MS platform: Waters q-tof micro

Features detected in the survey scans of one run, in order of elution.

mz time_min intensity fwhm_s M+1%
688.522 5.06 1.4e3 2 -
813.542 5.06 2.7e3 4 -
714.542 5.06 2.0e3 4 -
804.578 5.06 1.6e3 2 -
579.522 5.06 1.4e3 2 -
847.616 5.06 1.4e3 1 -
811.684 5.06 3.1e3 2 -
810.685 5.06 1.5e3 3 -
758.597 5.07 4.3e3 4 -
729.564 5.07 1.4e3 4 -
860.615 5.07 8.8e3 3 60
767.553 5.07 8.6e3 3 -
811.669 5.07 3.4e3 4 -
850.651 5.07 2.1e3 3 -
786.527 5.07 2.1e3 2 -
876.581 5.07 1.6e3 3 -
585.520 5.07 1.6e3 2 44
797.652 5.07 5.0e3 1 -
876.597 5.07 2.4e3 2 -
842.588 5.07 2.0e3 3 -
486.298 5.08 1.6e3 2 -
789.543 5.08 1.5e3 2 -
812.538 5.08 4.4e3 9 -
809.573 5.08 1.7e3 3 -
836.537 5.08 1.6e3 4 -
784.633 5.09 3.7e3 1 -
809.611 5.09 3.5e3 2 -
846.605 5.09 3.3e3 3 67
864.568 5.09 2.9e3 3 51
890.653 5.09 1.7e3 1 -
706.539 5.09 2.8e3 3 36
842.573 5.09 2.4e3 3 35
806.591 5.09 1.5e3 2 -
833.651 5.09 1.4e3 3 -
804.582 5.09 1.8e3 2 78
799.608 5.09 1.8e3 2 -
848.652 5.10 7.1e3 3 -
838.551 5.10 3.2e3 10 47
611.545 5.10 1.5e3 1 -
785.570 5.10 7.3e3 2 -
1155.883 5.10 1.6e3 3 41
888.648 5.11 7.5e3 3 62
844.614 5.11 4.3e3 2 63
849.655 5.11 3.6e3 3 -
837.572 5.11 2.7e3 4 -
740.559 5.11 2.6e3 2 -
844.624 5.11 5.1e3 2 52
816.573 5.11 3.6e3 5 45
590.489 5.11 1.5e3 3 -
785.562 5.11 5.2e3 3 -
1141.886 5.11 2.5e3 4 76
1126.064 5.11 1.4e3 1 -
804.570 5.12 1.9e3 2 -
818.601 5.12 7.4e3 3 49
764.554 5.12 3.0e3 3 -
1127.046 5.12 2.2e3 1 -
810.634 5.12 5.5e3 3 48
747.114 5.12 2.8e3 4 -
613.553 5.12 1.9e3 2 44
747.261 5.12 1.8e3 4 37
777.552 5.12 1.6e3 2 -
516.514 5.13 4.7e3 3 -
1128.882 5.13 3.4e3 3 41
777.564 5.13 2.4e3 2 -
751.617 5.13 1.7e3 3 -
718.567 5.13 1.1e4 1 -
1126.047 5.13 3.5e3 3 -
788.549 5.13 2.0e3 3 -
748.052 5.13 1.5e3 4 -
719.541 5.14 3.0e3 3 -
721.234 5.14 1.7e3 2 -
574.518 5.14 1.1e4 3 39
1115.374 5.14 2.6e3 2 124
517.516 5.14 2.3e3 3 -
808.614 5.14 2.2e3 2 -
721.090 5.14 1.8e3 2 23
757.574 5.14 1.4e3 2 -
816.559 5.14 7.5e3 3 52
1129.380 5.14 2.8e3 3 -
811.571 5.14 1.6e3 3 -
653.552 5.15 3.6e3 2 -
862.631 5.15 5.7e3 4 49
719.573 5.15 4.9e3 3 -
810.552 5.15 2.3e3 1 -
746.462 5.15 1.7e3 2 -
806.597 5.15 2.3e3 4 -
746.668 5.16 5.9e3 5 -
1141.382 5.16 2.3e3 5 -
747.526 5.16 1.6e3 2 -
789.555 5.16 1.4e3 3 -
785.567 5.16 5.3e3 2 -
836.573 5.16 5.0e3 4 -
762.538 5.16 2.4e3 3 -
784.635 5.16 4.0e3 1 -
788.539 5.16 1.8e3 2 -
808.527 5.16 1.6e3 2 -
811.587 5.16 1.5e3 1 -
914.656 5.16 1.4e3 3 -
804.591 5.17 1.2e4 3 52
814.549 5.17 2.6e3 6 -
